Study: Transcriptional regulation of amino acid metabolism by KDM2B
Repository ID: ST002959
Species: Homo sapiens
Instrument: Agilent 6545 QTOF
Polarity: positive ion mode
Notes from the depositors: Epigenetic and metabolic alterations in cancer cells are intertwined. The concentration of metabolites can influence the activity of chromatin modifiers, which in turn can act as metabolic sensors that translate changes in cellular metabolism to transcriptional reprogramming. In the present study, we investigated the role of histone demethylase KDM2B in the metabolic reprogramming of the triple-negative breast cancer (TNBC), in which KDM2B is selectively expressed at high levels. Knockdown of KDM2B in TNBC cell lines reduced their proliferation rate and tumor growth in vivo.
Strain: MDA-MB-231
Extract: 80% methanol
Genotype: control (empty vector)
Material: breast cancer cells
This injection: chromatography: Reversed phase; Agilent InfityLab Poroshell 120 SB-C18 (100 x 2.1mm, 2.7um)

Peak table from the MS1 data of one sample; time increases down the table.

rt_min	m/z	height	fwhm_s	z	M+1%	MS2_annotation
13.17	393.2854	2.7e8	5	1	23
13.17	376.2590	1.2e8	5	1	22
13.17	768.5388	2.9e7	4	1	50
13.17	451.3265	1.7e7	7	1	27
13.17	408.2846	5.7e6	5	1	24
13.17	796.5681	3.6e6	4	1	52
13.17	419.3013	2.6e6	5	1	27
13.17	398.2400	2.1e6	5	1	25
13.17	477.3784	1.8e6	5	1	32
13.30	88.0761	4.0e6	48	-	-
13.30	241.2268	3.3e6	8	1	15	C14H29N2O+
13.30	248.1847	1.5e6	4	1	12
13.31	343.1872	1.8e6	4	1	15	C14H32O7P+
13.44	211.1798	3.1e6	6	1	13	C12H23N2O+
13.53	149.0120	3.9e6	567	-	-
13.64	311.1843	1.2e7	5	1	19
13.64	356.2427	2.9e6	5	1	19
13.69	411.2708	2.9e6	4	2	45
13.72	211.1798	4.3e6	8	1	12	C12H23N2O+
13.74	258.2060	1.5e6	4	1	18
13.81	295.1900	3.9e6	4	1	17
13.83	274.2732	1.1e7	5	1	16
13.85	463.2942	2.1e6	5	2	49
13.90	195.1015	1.1e7	5	1	13
13.90	167.0700	1.8e6	5	1	9
13.92	528.6669	2.7e6	4	3	90
13.92	255.2421	1.8e6	5	1	16
14.01	241.2268	3.8e6	4	1	14
14.01	294.2266	1.8e6	4	-	-
14.03	230.2475	3.6e6	4	1	16
14.04	290.2679	2.6e6	4	1	17	C16H36NO3+
14.09	200.2369	1.7e6	4	1	12	C13H30N+
14.10	305.2214	3.1e6	5	1	21
14.10	332.1488	2.1e6	4	1	19	C18H18O5 [M+NH4]+
14.14	262.2008	2.0e6	4	1	13
14.14	273.2056	1.7e6	4	-	-
14.16	172.1690	1.7e6	5	1	11
14.20	288.2891	1.9e6	4	1	17
14.21	258.2060	1.2e7	5	1	14
14.21	303.2635	2.5e6	5	1	17
14.22	230.2476	2.5e7	5	1	15
14.22	407.1122	1.5e6	4	1	25
14.24	432.2377	5.7e6	4	1	27
14.24	460.2683	2.9e6	4	1	28
14.24	415.2108	2.1e6	4	1	23
14.29	283.2731	1.6e6	6	1	19
14.30	269.2582	1.8e6	21	-	-
14.43	293.1739	4.2e6	5	1	18
14.50	272.2211	2.2e6	4	1	16
14.51	291.1008	2.5e6	5	1	20
14.51	269.2583	1.8e6	6	1	17
14.53	325.1998	1.5e6	4	1	18
14.64	304.2993	8.6e6	5	1	23
14.65	228.1954	1.2e7	5	1	13	C13H26NO2+
14.65	242.2111	4.5e6	5	-	-	C14H28NO2+
14.65	319.2949	2.2e6	5	1	18
14.97	343.2946	4.3e6	5	1	20	C19H39N2O3+
15.01	327.0778	8.4e6	4	1	19
15.01	344.1043	1.9e6	4	1	20
15.04	186.1848	1.9e6	4	-	-
15.09	296.2218	6.1e7	5	1	20
15.09	107.0493	5.3e6	5	1	8
15.09	324.2519	2.3e6	3	1	21
15.15	235.1688	1.3e7	5	1	16
15.15	332.3298	2.6e6	5	1	23
15.18	242.2834	2.3e6	4	1	16
15.19	427.1167	3.3e7	5	1	27
15.19	269.2583	1.8e6	4	1	19
15.21	298.3457	2.2e6	4	1	21
15.27	279.2059	9.8e7	4	1	16
15.27	219.1737	1.1e7	4	1	16
15.27	324.2630	6.5e6	4	1	19
15.29	277.1794	9.5e6	4	1	17
15.29	291.1944	1.5e6	5	1	17
15.30	249.1843	1.7e7	4	1	17
15.36	258.2789	7.3e7	4	1	18
15.37	332.3299	7.4e6	4	1	25
15.40	271.2259	1.9e6	5	1	16
15.40	257.2103	1.6e6	5	-	-
15.41	498.2682	1.5e6	4	1	28
15.45	228.1953	4.8e6	24	1	14	C13H26NO2+
15.52	425.1370	2.5e6	5	1	29
15.59	279.1584	2.3e7	5	1	18
15.59	324.2158	1.7e6	5	-	-
15.60	163.0386	2.5e6	5	-	-
15.61	332.3299	1.3e7	5	1	24
15.61	181.0492	3.1e6	6	1	11
15.61	205.0854	1.5e6	5	1	12
15.63	313.1430	2.2e7	4	1	20
15.63	91.0545	2.5e6	5	1	8
15.63	358.2006	2.4e6	5	1	26
15.63	330.1691	1.6e6	5	1	21
15.67	310.2010	6.1e7	4	1	20
15.67	307.2010	3.5e7	4	1	18
15.67	219.1737	2.5e7	4	1	16
15.67	338.2311	5.5e6	4	1	22	C19H32NO4+
15.67	247.1689	5.1e6	4	1	16	C16H23O2+
15.67	503.1479	3.7e6	7	1	32
15.67	329.1821	1.8e6	4	-	-
15.73	253.2264	2.7e6	8	1	15
15.75	200.2003	7.2e6	5	1	14
15.83	336.2631	9.2e6	4	1	21
15.85	291.2057	7.7e7	4	1	18
15.85	219.1736	7.4e7	4	1	17
15.85	581.4041	2.7e6	3	1	35
15.85	236.2000	1.8e6	5	1	22	C15H26NO+
15.87	293.1738	2.0e6	8	-	-
15.96	284.3308	3.0e6	4	-	-
15.99	271.2261	2.1e7	6	1	17	C16H31O3+
15.99	285.2414	2.0e7	6	1	19	C17H33O3+
15.99	288.2521	8.2e6	6	1	17	C16H34NO3+
15.99	316.2834	3.3e6	6	1	18
16.02	293.1739	2.2e6	8	1	16
16.08	133.0792	1.6e6	150	-	-
16.08	335.2317	1.5e6	4	1	20
16.09	399.2501	1.2e7	4	1	21	C18H40O7P+
16.12	360.3614	3.9e6	5	1	25
16.14	255.2314	2.6e6	7	1	20
16.15	310.2367	1.1e7	5	1	21	C18H32NO3+
16.17	319.2003	8.5e6	4	1	22
16.17	252.1948	1.8e6	4	-	-
16.17	336.2270	1.5e6	4	1	19	C18H30N3O3+
16.31	288.2521	5.0e6	4	1	19
16.31	271.2260	4.1e6	5	1	16
16.31	285.2413	3.1e6	5	1	18	C17H33O3+
16.31	253.2151	2.2e6	4	1	17	C16H29O2+
16.32	304.2476	4.7e6	5	1	16
16.33	199.1685	2.0e6	3	-	-
16.36	360.3614	5.8e6	5	1	27	C25H46N+
16.37	325.3204	1.7e6	10	-	-
16.48	271.2260	7.7e6	5	1	16
16.48	285.2413	3.9e6	6	1	17	C17H33O3+
16.48	288.2520	2.8e6	5	1	18	C16H34NO3+
16.48	253.2150	2.0e6	5	1	19	C16H29O2+
16.52	284.2943	2.3e6	10	-	-
16.52	281.2470	2.3e6	3	1	19	C18H33O2+
16.52	299.2576	2.1e6	6	1	22	C18H35O3+
16.59	244.1900	4.1e6	11	1	15	C13H26NO3+
16.59	255.2313	1.5e6	5	1	17
16.60	228.1953	1.4e7	10	1	14	C13H26NO2+
16.73	285.2413	2.5e6	5	1	19
16.74	271.2260	5.0e6	4	1	17	C16H31O3+
16.88	281.2580	2.7e6	6	1	21
16.94	299.2576	1.1e7	7	1	20
16.98	338.3415	1.4e8	12	1	26	C22H44NO+
16.98	313.2728	8.1e6	7	1	21	C19H37O3+
16.98	732.7388	7.8e6	12	1	54
16.98	383.3986	6.2e6	12	1	23
16.98	675.6740	2.8e6	9	1	62	C44H87N2O2+
16.98	355.3676	1.9e6	16	1	23
16.98	344.3148	1.6e6	8	1	30
16.98	360.3225	1.5e6	12	1	26
16.99	316.2833	5.0e6	8	1	17
17.01	271.2259	2.3e6	4	-	-	C16H31O3+
17.01	283.2620	2.2e6	12	1	22
17.01	288.2519	1.9e6	4	1	18
17.06	251.0460	9.8e6	3	1	12
17.06	363.1709	5.4e6	3	1	22
17.06	408.2287	1.7e6	3	1	26
17.07	376.3410	4.6e6	8	1	23
17.07	359.3143	3.2e6	8	-	-	MG 18:0, C21H42O4 [M+H]+
17.10	310.3100	1.3e7	8	1	21
17.12	664.4557	3.2e6	36	-	-
17.17	663.4516	7.0e6	37	-	-
17.17	681.4818	1.6e6	32	-	-
17.20	379.2372	3.3e6	4	1	23
17.28	680.4789	3.2e6	40	-	-
17.29	316.2833	2.5e6	4	-	-
17.37	391.2829	1.7e7	6	1	27
17.44	299.2575	2.6e6	4	1	19
17.44	316.2833	1.5e6	3	1	22
17.48	336.3245	2.3e6	6	1	28
17.51	565.5665	1.7e7	47	1	41
17.51	475.2952	4.6e6	9	1	28
17.52	492.3217	1.8e6	10	1	29
17.54	343.2627	2.8e6	4	1	22
17.55	537.5333	1.5e7	26	1	38
17.57	352.3201	2.2e6	5	1	22
17.63	419.3154	3.3e7	48	1	28
17.63	464.3719	3.6e6	46	1	33	C28H50NO4+
17.65	299.2575	1.7e6	4	-	-
17.67	437.4344	4.3e6	152	-	-
17.68	438.3770	1.9e6	10	-	-
17.73	570.4551	3.9e6	10	-	-	C29H64NO9+
17.73	103.1311	1.9e6	208	-	-
17.74	614.4831	3.7e6	9	1	33
17.74	658.5075	2.0e6	8	1	38
17.74	442.4410	1.9e6	46	-	-
17.75	336.3245	4.1e6	6	1	26
17.75	340.3560	3.1e6	10	1	25
17.76	372.3732	2.0e6	143	-	-
17.79	315.3066	5.0e6	144	1	22
17.79	482.4035	2.2e6	10	1	25
17.81	526.4306	3.0e6	10	-	-
17.81	522.3488	1.9e6	8	1	36
17.82	494.3183	9.2e6	7	1	32
17.82	477.2917	3.0e6	7	-	-
17.85	550.4833	2.5e6	64	-	-
17.86	256.2623	9.1e6	4	1	18
17.88	356.3513	2.1e6	6	1	23
